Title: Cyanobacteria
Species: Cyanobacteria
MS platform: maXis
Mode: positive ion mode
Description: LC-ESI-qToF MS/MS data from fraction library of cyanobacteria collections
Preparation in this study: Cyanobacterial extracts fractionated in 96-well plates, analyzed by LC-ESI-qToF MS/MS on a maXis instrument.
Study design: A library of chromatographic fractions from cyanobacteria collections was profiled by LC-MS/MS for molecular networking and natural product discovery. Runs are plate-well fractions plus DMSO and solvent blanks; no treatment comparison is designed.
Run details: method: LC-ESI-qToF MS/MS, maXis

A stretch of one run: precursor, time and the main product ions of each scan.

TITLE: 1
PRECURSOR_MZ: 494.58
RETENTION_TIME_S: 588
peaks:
177.11 2.74
214.15 2.94
220.96 2.36
226.95 9.05
288.92 4.09
289.93 2.84
312.24 2.65
335.80 2.50
341.26 2.55
344.31 2.55
362.93 2.84
373.22 2.55
453.79 3.46
461.20 2.50
491.30 2.36
492.55 6.06
494.57 100.00
494.77 2.65

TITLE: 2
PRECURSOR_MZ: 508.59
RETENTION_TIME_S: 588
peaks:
112.04 9.88
128.95 7.75
203.02 8.92
226.96 9.69
268.63 8.33
275.14 9.30
297.30 8.53
341.32 8.92
371.17 11.24
397.76 9.69
424.90 9.50
438.25 7.95
465.16 7.95
492.91 7.75
499.21 9.30
508.26 10.08
508.55 41.28
508.58 100.00

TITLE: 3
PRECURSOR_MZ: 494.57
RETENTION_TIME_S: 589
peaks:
158.96 7.03
226.95 25.39
288.92 8.07
291.89 3.38
311.29 3.06
362.93 3.06
397.39 3.97
442.61 3.65
458.48 3.38
460.26 3.26
463.28 4.04
471.80 3.71
491.31 3.19
492.30 4.17
492.55 7.10
494.39 3.58
494.57 100.00
494.81 3.38

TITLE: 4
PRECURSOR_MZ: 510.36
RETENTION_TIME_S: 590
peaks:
173.15 11.30
176.43 13.22
188.60 13.00
226.95 16.42
306.89 21.75
336.25 13.43
452.80 10.45
499.35 10.45
499.86 19.19
506.59 11.30
507.32 11.94
507.81 14.07
508.34 15.78
508.55 82.08
508.57 100.00
510.16 15.78
510.34 97.66
510.58 19.82

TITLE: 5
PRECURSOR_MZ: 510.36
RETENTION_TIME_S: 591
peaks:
111.07 3.98
226.96 7.09
254.65 4.12
306.89 12.66
336.26 3.98
374.22 4.12
376.88 5.28
439.27 3.98
499.35 6.29
499.85 8.89
507.32 8.25
507.81 8.39
508.26 8.03
508.31 5.71
508.37 5.93
508.57 80.71
510.34 100.00
510.58 9.19

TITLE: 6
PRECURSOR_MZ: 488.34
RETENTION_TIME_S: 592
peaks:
128.95 4.34
133.08 4.44
177.10 4.64
188.11 8.39
217.02 4.64
226.95 12.44
243.15 5.23
336.93 4.84
351.70 10.57
417.98 4.64
442.73 4.34
448.29 4.44
452.28 5.04
477.35 6.71
485.29 12.24
485.34 4.64
486.35 6.62
488.33 100.00

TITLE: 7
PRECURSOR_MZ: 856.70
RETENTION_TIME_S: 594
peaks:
158.97 12.29
161.59 10.66
168.59 11.07
179.77 12.29
226.95 17.21
262.26 14.55
264.24 12.50
290.25 10.45
291.15 10.86
298.28 27.25
362.93 13.53
431.20 11.68
676.61 14.76
694.64 100.00
695.63 65.97
696.64 30.32
732.77 13.94
856.68 43.85

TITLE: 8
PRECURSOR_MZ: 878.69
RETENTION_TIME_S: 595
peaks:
184.10 10.97
200.95 7.08
225.01 7.79
226.95 20.89
226.99 7.61
243.93 6.73
262.91 7.61
362.93 9.03
367.31 7.26
411.27 9.56
500.33 6.90
507.02 7.43
608.89 9.91
672.84 8.50
772.46 9.03
826.83 7.26
875.51 10.97
878.67 100.00

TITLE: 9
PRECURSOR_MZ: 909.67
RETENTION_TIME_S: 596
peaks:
89.55 11.36
226.95 24.10
310.90 10.00
362.92 16.82
401.95 10.46
430.91 17.04
431.00 10.23
442.87 16.14
472.89 10.00
547.52 11.36
571.66 9.77
599.08 9.55
634.73 9.77
634.87 23.18
702.87 11.36
770.87 13.40
840.14 9.55
909.64 100.00

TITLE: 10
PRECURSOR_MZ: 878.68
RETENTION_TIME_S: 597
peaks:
184.89 6.95
226.95 16.32
232.90 8.07
259.90 6.79
292.98 7.75
336.94 8.56
374.27 7.27
424.89 7.11
525.83 7.59
603.43 6.79
672.85 7.27
683.45 7.75
703.85 7.11
713.40 6.79
804.77 9.86
875.54 8.40
878.67 100.00
878.77 9.21

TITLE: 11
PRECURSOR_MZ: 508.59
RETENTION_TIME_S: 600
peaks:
148.05 8.42
226.95 9.16
256.26 7.32
257.27 8.06
257.78 8.24
294.18 10.07
306.90 7.69
414.77 7.87
444.77 8.24
451.11 8.24
455.95 7.69
505.31 8.24
508.27 10.07
508.33 10.07
508.37 8.24
508.48 7.51
508.58 100.00
508.83 7.87

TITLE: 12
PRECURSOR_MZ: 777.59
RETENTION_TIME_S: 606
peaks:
59.44 8.69
98.99 8.08
167.98 13.94
183.65 10.71
184.07 7.88
360.33 9.70
371.22 7.88
389.21 8.69
430.93 9.09
446.87 7.88
469.94 9.09
529.32 7.88
686.36 10.50
707.47 8.28
708.46 9.90
713.53 8.69
775.44 14.75
777.57 100.00

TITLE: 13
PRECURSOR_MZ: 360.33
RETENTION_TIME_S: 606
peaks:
109.75 9.67
158.97 27.37
185.89 9.31
220.93 8.94
224.93 8.58
226.95 7.48
278.04 7.12
289.92 7.30
305.15 8.39
357.23 7.30
358.22 11.68
360.15 14.23
360.23 8.03
360.32 100.00

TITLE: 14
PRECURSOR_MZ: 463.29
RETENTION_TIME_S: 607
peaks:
226.95 64.04
243.12 50.85
262.59 50.00
294.94 38.58
355.72 35.96
361.31 31.58
386.61 37.72
406.72 34.20
461.37 40.34
463.17 42.98
463.28 47.36
463.33 100.00

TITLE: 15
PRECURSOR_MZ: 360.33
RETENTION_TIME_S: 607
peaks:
47.83 3.90
122.98 3.43
158.96 12.06
172.98 3.62
224.88 3.34
226.95 16.05
227.95 3.06
242.70 4.54
242.97 3.43
263.13 4.17
270.99 3.25
322.84 3.43
358.36 4.17
360.24 4.64
360.32 100.00

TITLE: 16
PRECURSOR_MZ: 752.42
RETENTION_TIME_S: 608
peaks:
226.95 11.68
251.11 7.40
301.15 7.24
302.16 7.89
346.79 8.55
413.26 61.18
414.27 34.38
414.34 9.54
688.61 8.22
693.34 23.52
695.36 7.57
709.38 100.00
710.38 67.09
711.38 82.57
712.38 35.21
713.38 15.30
750.01 7.73
750.52 8.22

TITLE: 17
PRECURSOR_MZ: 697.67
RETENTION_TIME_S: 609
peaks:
78.41 7.80
90.98 7.62
158.96 14.54
163.00 8.69
220.93 11.88
226.95 16.85
277.18 9.22
278.28 7.45
283.26 7.98
307.16 8.86
360.32 100.00
361.33 54.98
362.92 9.40
365.19 7.62
424.92 9.22
430.91 12.41
584.85 8.51
695.05 8.15

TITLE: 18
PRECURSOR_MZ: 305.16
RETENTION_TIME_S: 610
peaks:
238.90 6.15
260.89 9.92
303.12 11.90
303.14 13.29
305.16 100.00
305.21 12.70

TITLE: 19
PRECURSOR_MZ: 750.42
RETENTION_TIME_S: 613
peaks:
172.80 2.00
226.95 2.46
430.91 2.77
431.95 2.28
613.34 3.09
653.30 3.20
655.32 2.42
693.35 5.37
708.89 2.60
709.38 100.00
710.32 2.63
710.38 52.49
711.38 55.62
712.38 23.11
713.39 7.09
747.84 2.28
750.42 5.44
750.55 2.18

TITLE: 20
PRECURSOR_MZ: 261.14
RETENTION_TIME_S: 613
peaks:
59.20 6.81
61.13 6.09
105.07 5.50
174.12 6.93
254.00 4.30
259.28 4.90
261.13 100.00

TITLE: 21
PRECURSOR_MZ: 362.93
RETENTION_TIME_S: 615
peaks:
158.96 46.73
162.01 6.28
226.95 100.00
228.14 6.41
235.09 6.02
247.13 6.28
249.19 7.20
273.90 6.15
283.89 7.20
335.03 5.76
360.33 17.80
361.15 9.03
361.23 9.81
361.32 8.90
362.69 17.41
363.16 11.52
363.19 5.63
363.27 5.76

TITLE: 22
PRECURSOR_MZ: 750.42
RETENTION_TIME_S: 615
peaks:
158.96 5.87
442.86 3.89
503.21 3.74
517.08 3.81
521.22 3.89
555.07 3.52
654.33 3.96
693.35 8.51
694.34 4.25
695.35 5.28
696.36 5.14
709.38 100.00
710.38 48.85
711.38 54.00
712.39 37.06
713.39 7.34
747.84 3.59
750.40 4.25

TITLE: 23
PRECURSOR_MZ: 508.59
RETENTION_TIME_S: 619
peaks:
167.98 9.32
228.00 7.17
256.26 6.99
270.31 7.71
306.90 7.89
355.53 7.17
371.14 7.35
374.58 7.89
424.14 7.17
441.29 9.86
451.79 7.89
453.79 7.89
469.85 7.89
493.79 7.35
506.34 10.57
506.78 6.81
508.33 10.03
508.58 100.00

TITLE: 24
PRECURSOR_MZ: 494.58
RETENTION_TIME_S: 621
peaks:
80.61 3.19
104.99 3.13
158.96 6.56
226.95 20.41
288.92 4.64
291.74 3.43
362.92 7.76
385.19 4.76
413.35 3.73
427.27 4.09
452.78 3.07
459.31 3.07
463.27 3.31
491.17 3.01
491.20 3.85
492.31 4.09
492.55 3.91
494.57 100.00

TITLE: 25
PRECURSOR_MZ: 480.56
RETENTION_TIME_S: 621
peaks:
158.97 8.13
184.89 7.96
185.99 9.00
226.95 9.00
242.28 7.44
270.32 7.27
307.18 7.44
310.19 7.09
353.18 7.09
364.07 7.96
372.70 6.74
441.29 14.36
447.76 7.61
474.79 7.79
478.31 9.34
478.79 9.00
479.02 7.27
480.55 100.00

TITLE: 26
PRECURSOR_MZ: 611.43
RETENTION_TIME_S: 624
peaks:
200.95 10.43
226.95 13.71
272.70 9.00
294.94 9.86
306.89 10.00
362.94 11.57
390.47 7.86
540.90 10.28
576.40 9.00
608.42 8.72
608.65 8.72
608.71 9.28
608.76 8.57
609.33 9.28
609.39 12.14
609.44 15.28
611.42 100.00
611.53 14.28

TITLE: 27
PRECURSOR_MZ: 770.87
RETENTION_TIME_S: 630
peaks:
158.97 16.64
220.93 7.85
226.95 100.00
294.94 13.83
323.19 8.04
362.92 10.47
375.31 11.21
430.91 17.76
437.18 9.72
447.92 8.04
481.56 8.41
498.89 18.88
564.96 10.10
566.88 22.80
592.74 8.22
592.95 8.04
634.87 19.43
702.89 11.59

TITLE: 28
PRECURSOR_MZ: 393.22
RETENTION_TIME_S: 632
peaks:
70.05 6.93
98.96 7.13
129.98 9.90
158.96 9.70
226.95 13.07
235.12 8.12
327.89 9.31
362.18 8.32
363.19 8.91
377.32 8.12
391.19 11.49
393.21 100.00
393.28 7.92

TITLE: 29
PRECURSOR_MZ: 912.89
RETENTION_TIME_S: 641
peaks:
226.95 22.99
269.96 7.45
313.27 6.99
362.93 14.44
363.95 7.61
369.09 6.68
378.91 6.83
494.56 100.00
495.56 28.27
496.58 13.20
498.89 6.68
504.95 7.61
587.82 7.14
609.63 7.14
709.42 6.99
783.79 7.14
788.36 6.83
910.73 9.31

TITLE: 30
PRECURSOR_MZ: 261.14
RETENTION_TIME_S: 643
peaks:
83.11 5.82
130.08 4.81
132.99 4.94
160.98 5.32
173.11 6.33
180.98 4.81
211.57 5.32
243.88 4.43
259.03 5.82
259.08 4.81
259.12 4.43
260.92 4.56
261.02 6.08
261.13 100.00

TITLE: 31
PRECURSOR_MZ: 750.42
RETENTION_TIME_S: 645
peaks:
709.38 100.00
710.38 38.16
711.38 35.72
712.38 14.93
750.40 3.11

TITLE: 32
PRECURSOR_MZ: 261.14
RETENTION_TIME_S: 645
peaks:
102.46 4.71
107.27 4.27
115.96 3.82
129.57 3.47
180.95 3.20
194.88 3.56
202.87 3.20
259.20 3.11
259.28 4.09
261.02 3.64
261.13 100.00

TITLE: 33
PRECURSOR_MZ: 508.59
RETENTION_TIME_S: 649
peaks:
135.00 4.53
158.96 5.14
226.95 7.77
254.28 4.83
306.90 5.81
424.16 4.71
437.24 5.01
441.29 20.36
442.30 6.54
442.87 3.98
453.77 4.16
476.80 4.16
500.36 3.92
506.57 8.93
508.30 5.14
508.33 12.78
508.58 100.00
508.80 4.65

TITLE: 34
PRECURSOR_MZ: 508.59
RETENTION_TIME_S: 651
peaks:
158.97 3.55
171.06 4.13
190.90 3.62
226.95 6.38
236.99 3.33
256.27 4.28
371.17 3.41
439.14 4.13
441.29 9.42
442.29 4.28
451.47 4.13
462.97 3.48
478.29 4.28
505.82 3.41
506.57 5.73
508.33 12.46
508.58 100.00
508.80 6.45

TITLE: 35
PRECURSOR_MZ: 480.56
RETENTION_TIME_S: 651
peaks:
242.25 8.30
256.30 8.92
270.31 8.30
331.89 7.89
361.26 9.13
393.50 10.38
413.05 12.04
413.25 9.55
432.75 10.17
441.30 42.53
442.29 28.83
442.33 12.24
443.32 7.68
449.20 10.58
477.23 9.13
477.47 10.17
477.53 9.13
480.55 100.00

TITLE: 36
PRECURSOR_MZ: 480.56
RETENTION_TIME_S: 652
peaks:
146.06 4.09
158.96 5.17
226.96 4.17
311.12 3.71
344.79 4.17
344.87 3.94
346.96 3.55
401.09 4.25
441.29 22.71
442.30 9.96
477.28 4.79
477.31 6.02
478.16 5.33
478.30 4.02
478.48 4.48
478.79 4.17
480.47 3.63
480.55 100.00

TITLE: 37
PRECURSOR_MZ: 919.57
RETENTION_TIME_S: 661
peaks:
226.95 31.67
362.93 14.54
477.27 22.49
492.25 18.86
503.25 12.46
505.27 12.81
506.27 16.96
520.27 15.22
535.23 13.67
536.24 11.94
550.25 12.11
563.26 42.72
564.27 17.30
578.29 22.31
609.26 17.47
622.29 13.15
919.56 100.00
919.75 13.49

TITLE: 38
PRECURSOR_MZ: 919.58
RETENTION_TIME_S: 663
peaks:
227.01 47.71
491.36 15.06
503.37 14.50
506.38 16.17
518.36 13.95
519.40 15.48
531.38 12.98
535.36 15.06
535.40 20.23
536.37 14.93
563.41 11.44
578.43 13.24
579.42 17.30
609.42 12.83
622.43 16.17
901.76 12.13
917.80 11.99
919.78 100.00

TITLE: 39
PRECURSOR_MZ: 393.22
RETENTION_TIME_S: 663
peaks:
149.06 7.93
156.95 6.31
159.00 14.07
189.02 7.12
206.09 6.63
227.01 14.07
256.05 6.31
308.47 5.99
352.92 7.12
367.86 6.47
390.33 6.63
391.29 8.90
391.37 4.86
393.31 100.00
393.40 8.58

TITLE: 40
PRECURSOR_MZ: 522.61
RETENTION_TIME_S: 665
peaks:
161.34 5.10
184.98 7.99
217.03 4.33
217.21 5.00
227.06 4.71
255.01 6.26
270.45 7.89
272.45 4.81
284.44 5.29
321.02 15.59
322.02 4.81
389.04 10.78
403.54 4.71
455.54 6.74
456.54 5.39
520.08 4.43
520.83 11.36
522.85 100.00

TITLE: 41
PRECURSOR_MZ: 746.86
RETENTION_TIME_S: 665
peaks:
95.11 6.84
159.04 5.83
201.05 6.72
227.06 14.32
228.06 6.08
284.97 6.08
448.13 6.46
473.13 6.84
676.80 6.21
693.68 9.38
709.73 100.00
709.83 6.34
710.73 35.50
711.71 20.02
745.19 6.21
746.79 7.10
746.93 6.21
747.20 21.80

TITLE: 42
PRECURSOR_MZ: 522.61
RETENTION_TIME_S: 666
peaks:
91.03 4.20
131.88 4.48
184.98 7.75
221.57 4.57
227.07 4.57
243.25 4.20
257.23 4.76
270.44 7.19
271.44 4.29
283.46 5.23
335.61 4.20
387.42 5.69
389.04 11.86
455.53 6.91
456.83 4.57
485.52 4.39
487.04 4.20
522.85 100.00

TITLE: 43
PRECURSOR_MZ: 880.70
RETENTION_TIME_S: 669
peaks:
121.16 42.85
137.03 41.07
177.11 40.18
227.06 64.27
263.37 41.07
266.09 79.47
337.09 46.44
400.43 41.07
431.12 41.96
457.50 40.18
494.81 50.89
511.49 41.07
525.09 45.55
715.29 49.11
747.27 61.60
781.60 39.29
815.91 100.00
839.12 39.29

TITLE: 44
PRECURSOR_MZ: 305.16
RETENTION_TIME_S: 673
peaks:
73.26 6.87
79.23 5.50
122.13 5.87
135.19 7.00
235.24 5.87
303.24 5.37
303.28 5.25
304.94 3.25
305.31 100.00

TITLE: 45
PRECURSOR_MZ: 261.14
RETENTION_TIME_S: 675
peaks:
143.18 4.32
176.56 4.82
181.07 4.57
219.21 4.82
221.26 5.43
259.20 12.84
259.24 9.88
259.28 5.43
259.34 4.69
261.07 5.43
261.26 100.00

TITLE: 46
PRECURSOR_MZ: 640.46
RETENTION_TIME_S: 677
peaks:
136.18 28.17
173.24 33.91
195.99 30.46
242.39 25.85
266.08 25.85
307.04 25.28
310.46 28.17
311.44 44.26
326.38 25.85
344.48 27.02
370.74 28.17
371.34 25.85
435.05 28.17
506.26 25.85
544.90 29.89
637.56 28.74
638.79 29.89
640.74 100.00

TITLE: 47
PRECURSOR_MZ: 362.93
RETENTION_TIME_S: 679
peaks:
91.02 7.01
157.06 4.34
159.04 86.52
160.04 7.20
215.36 4.15
227.06 100.00
227.10 4.71
227.15 4.24
228.07 11.07
252.99 4.34
271.23 5.26
289.34 4.61
321.01 4.34
355.38 4.15
360.41 5.81
361.33 12.45
361.41 8.49
362.87 6.55

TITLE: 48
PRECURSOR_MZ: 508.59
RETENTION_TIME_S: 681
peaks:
256.33 4.58
284.38 4.12
371.25 5.28
401.47 4.04
438.34 6.68
441.40 7.07
443.43 3.50
469.44 5.59
471.32 3.50
473.41 3.57
474.41 3.65
486.46 5.52
505.64 4.04
505.96 3.96
506.46 5.75
506.69 8.86
508.45 7.15
508.71 100.00

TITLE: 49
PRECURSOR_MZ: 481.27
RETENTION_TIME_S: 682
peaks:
47.39 8.31
144.01 9.56
188.97 7.48
214.12 11.02
243.95 8.11
292.20 11.85
303.23 12.06
348.03 7.69
441.30 12.06
442.30 12.68
446.28 9.36
474.30 9.77
478.23 8.31
479.27 14.55
479.37 8.31
481.26 100.00
481.37 9.36
481.55 34.30

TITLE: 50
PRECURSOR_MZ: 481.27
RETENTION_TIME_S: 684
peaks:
184.89 6.82
191.09 6.82
216.26 11.99
256.26 9.78
284.17 7.75
293.14 7.56
345.93 7.01
393.20 9.22
393.23 10.15
429.79 12.55
441.30 16.24
442.29 7.20
448.76 9.22
479.24 7.56
479.36 15.87
481.26 100.00
481.52 20.85
481.55 28.05

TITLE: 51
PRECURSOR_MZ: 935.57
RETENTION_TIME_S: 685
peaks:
226.95 35.45
227.96 10.85
362.93 13.17
430.91 11.87
494.56 15.05
498.90 10.85
503.24 25.32
504.25 31.69
522.60 12.88
566.89 17.65
606.26 12.73
634.87 19.97
693.29 13.75
694.28 15.20
770.85 15.92
832.54 10.57
935.55 100.00
935.79 11.87

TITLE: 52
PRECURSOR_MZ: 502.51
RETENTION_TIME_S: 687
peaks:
125.02 5.60
226.95 20.72
227.96 10.86
252.87 8.44
265.96 5.35
317.09 5.18
320.86 8.61
322.86 6.02
368.96 4.68
388.85 7.02
430.92 8.27
433.30 4.68
437.23 9.11
456.83 5.60
499.36 11.03
500.52 14.28
502.34 16.13
502.50 100.00

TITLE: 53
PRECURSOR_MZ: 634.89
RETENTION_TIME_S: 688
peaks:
122.96 5.97
158.96 24.93
226.95 70.56
265.97 5.34
289.92 5.76
294.94 7.86
362.93 100.00
363.93 16.97
427.85 7.64
430.92 48.07
498.91 18.01
566.90 10.58
603.36 5.44
631.27 5.65
631.43 11.83
632.43 5.44
633.35 7.43
634.70 7.01

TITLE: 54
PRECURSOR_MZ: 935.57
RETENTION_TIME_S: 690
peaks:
226.95 13.39
494.57 4.11
503.24 50.05
504.25 18.87
505.25 5.89
520.25 4.93
547.24 5.43
566.88 3.86
606.28 4.81
607.25 18.58
608.26 7.67
634.88 4.02
676.29 5.52
693.29 28.00
694.30 17.13
695.30 4.23
831.54 4.23
935.55 100.00

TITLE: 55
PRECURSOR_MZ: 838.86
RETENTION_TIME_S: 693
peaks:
226.95 100.00
266.98 8.78
294.93 11.83
362.92 22.33
430.91 20.04
498.90 12.02
500.86 9.54
566.89 48.46
620.68 8.78
634.88 22.71
636.89 7.64
654.91 9.16
702.60 10.88
702.70 8.59
702.86 12.98
770.86 16.03
836.86 12.02
838.55 8.78

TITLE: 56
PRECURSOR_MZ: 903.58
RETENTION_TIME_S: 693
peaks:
158.97 27.54
226.95 100.00
285.14 16.08
294.94 16.96
311.29 10.79
354.99 11.01
362.93 33.69
430.90 13.88
498.90 18.95
518.21 11.23
634.88 16.74
649.52 11.46
770.85 11.46
771.86 18.29
887.55 16.30
900.54 10.57
900.69 13.44
903.57 21.14

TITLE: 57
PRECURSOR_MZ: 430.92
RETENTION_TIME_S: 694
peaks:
158.96 12.78
226.95 100.00
227.95 5.93
295.94 2.76
325.45 2.25
362.92 3.32
428.23 4.02
429.18 2.87
429.28 4.20
429.32 15.88
429.37 2.14
431.26 3.76

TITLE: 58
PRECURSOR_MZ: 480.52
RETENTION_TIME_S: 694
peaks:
114.82 3.45
130.12 3.19
182.13 2.99
216.92 3.05
228.23 3.12
229.23 3.05
256.26 5.05
257.26 2.66
267.63 2.92
274.17 3.05
287.08 2.66
441.30 6.37
477.31 5.64
477.48 3.25
478.29 3.45
480.45 2.85
480.52 100.00
480.62 2.85

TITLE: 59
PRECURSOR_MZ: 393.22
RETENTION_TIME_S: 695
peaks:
62.87 6.60
158.96 14.09
226.95 5.35
250.59 6.41
255.06 8.56
258.13 9.98
325.03 10.16
343.02 9.45
351.82 6.41
368.82 7.49
390.26 8.20
391.24 6.95
391.30 6.06
393.21 100.00
393.31 6.06

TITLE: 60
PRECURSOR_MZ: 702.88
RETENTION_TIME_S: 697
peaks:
92.33 8.80
158.91 9.68
158.96 9.16
162.98 9.68
227.01 100.00
271.03 8.80
363.02 26.93
431.02 84.52
499.02 26.93
567.01 11.97
699.16 39.62
699.66 22.36
700.16 14.97
700.67 11.80
702.68 8.98
702.76 26.93
702.90 11.27
703.02 13.73

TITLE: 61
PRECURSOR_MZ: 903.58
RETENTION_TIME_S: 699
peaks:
159.04 22.94
227.06 100.00
363.10 31.39
431.12 55.44
499.14 25.54
559.50 15.59
565.53 18.84
567.16 18.61
635.18 61.49
636.17 17.31
703.20 31.39
771.22 28.78
773.23 16.02
825.92 20.78
885.97 53.93
886.98 45.25
888.00 21.87
901.97 17.10

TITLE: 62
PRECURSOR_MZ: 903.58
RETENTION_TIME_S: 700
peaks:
159.04 14.84
227.06 100.00
363.10 36.46
431.13 30.46
468.04 13.54
473.46 12.76
493.21 15.63
500.16 13.28
567.16 25.52
703.21 23.96
771.22 15.63
825.92 19.53
826.93 41.94
853.94 15.37
885.98 71.88
886.98 43.74
887.99 14.59
902.05 17.97

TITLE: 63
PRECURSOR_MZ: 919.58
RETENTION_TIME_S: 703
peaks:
227.06 55.62
465.46 18.12
477.49 17.98
503.49 23.88
504.49 18.40
531.49 31.47
591.55 100.00
592.55 49.87
677.63 25.98
678.63 31.90
832.95 58.57
833.95 25.42
834.96 21.64
875.99 19.81
901.98 39.49
902.99 33.15
903.99 23.19
918.00 26.41

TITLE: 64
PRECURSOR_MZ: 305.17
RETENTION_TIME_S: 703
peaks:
60.60 7.19
81.62 6.19
130.05 8.86
155.06 7.69
235.25 5.85
303.28 17.72
305.31 100.00
305.36 7.53

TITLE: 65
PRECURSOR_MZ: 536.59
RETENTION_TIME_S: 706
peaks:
141.86 9.66
159.04 10.75
173.17 9.47
198.07 8.01
227.06 10.02
228.15 8.38
256.43 8.56
266.10 14.76
284.43 20.40
366.55 8.38
452.01 8.20
454.00 8.56
527.72 9.66
533.61 14.76
533.81 10.02
534.60 11.66
534.82 8.56
536.84 100.00

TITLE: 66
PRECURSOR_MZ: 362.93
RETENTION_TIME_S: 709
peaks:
45.61 3.96
68.68 3.63
112.17 3.09
142.46 3.90
149.10 3.36
153.71 2.96
159.04 79.05
160.89 3.02
223.23 3.09
227.06 100.00
228.07 3.16
264.77 3.76
297.30 2.96
361.32 7.26
361.35 4.50
361.41 8.00
362.86 9.41
363.22 3.02

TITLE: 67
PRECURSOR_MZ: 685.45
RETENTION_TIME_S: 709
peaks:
159.04 8.15
227.06 35.33
243.30 9.42
271.20 8.33
281.14 9.60
295.08 7.97
343.39 7.97
363.11 7.79
397.39 9.24
417.36 7.79
468.57 8.70
514.59 8.51
615.18 7.97
645.72 7.79
661.81 8.87
676.68 8.70
683.76 70.85
685.77 100.00

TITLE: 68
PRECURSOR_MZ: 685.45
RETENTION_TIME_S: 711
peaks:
135.07 1.07
139.14 0.94
211.04 0.99
227.06 3.94
227.24 1.05
243.04 1.46
253.00 1.03
272.29 1.03
311.44 1.38
363.10 0.96
431.12 1.27
549.72 0.96
652.42 0.94
681.16 0.97
682.95 1.79
683.76 12.54
685.23 1.19
685.77 100.00

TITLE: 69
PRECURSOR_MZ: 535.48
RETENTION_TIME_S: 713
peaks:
175.18 17.77
217.03 20.25
227.06 29.76
241.39 21.90
254.40 20.25
266.09 31.40
270.44 20.25
284.43 50.39
284.46 17.36
285.44 57.86
340.52 17.77
448.31 18.18
452.02 17.36
470.15 16.94
533.64 19.84
535.58 25.61
535.72 100.00
535.84 22.73

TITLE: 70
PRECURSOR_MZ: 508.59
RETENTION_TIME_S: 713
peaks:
53.35 11.75
206.11 8.98
227.06 11.06
235.00 9.22
257.35 9.91
346.96 11.06
371.35 9.68
421.43 9.45
437.44 10.60
438.44 13.60
441.51 10.37
444.09 10.14
466.72 16.82
467.74 13.83
505.62 10.14
506.58 17.74
508.58 37.33
508.82 100.00

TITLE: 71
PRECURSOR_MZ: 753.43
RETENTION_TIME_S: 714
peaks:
94.05 8.54
121.12 9.08
159.05 8.01
175.02 8.01
227.05 7.83
247.33 7.83
295.10 7.83
419.45 9.25
431.12 7.83
448.12 7.83
584.15 9.78
665.80 12.82
685.77 100.00
686.77 74.90
687.77 21.53
707.01 7.65
751.87 13.17
753.79 21.00

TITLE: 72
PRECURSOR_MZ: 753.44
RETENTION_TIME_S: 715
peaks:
107.06 7.75
201.05 12.02
217.27 8.86
227.06 14.40
244.06 8.07
363.12 7.28
419.45 10.92
419.98 6.96
431.13 6.96
684.76 7.12
685.77 100.00
686.77 55.71
687.77 15.82
693.80 8.07
709.73 11.40
745.20 7.12
750.87 7.28
751.86 9.49

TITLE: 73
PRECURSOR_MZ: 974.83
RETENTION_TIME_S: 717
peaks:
227.06 100.00
309.28 32.89
311.34 22.05
311.40 17.02
313.36 18.96
315.26 49.71
316.27 13.73
363.10 16.64
431.12 35.40
567.17 24.38
633.91 14.50
635.17 34.62
674.21 21.67
703.21 43.33
771.22 44.48
839.24 35.99
907.25 15.86
972.12 15.48

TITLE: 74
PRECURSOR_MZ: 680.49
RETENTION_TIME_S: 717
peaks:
227.06 12.44
272.32 8.72
337.15 8.56
439.41 21.64
440.42 13.73
495.50 98.05
495.58 15.03
496.51 28.91
551.59 29.08
552.59 18.90
578.64 8.56
607.68 10.82
608.67 11.31
663.77 100.00
664.69 8.07
664.77 43.63
665.77 18.25
678.81 7.92
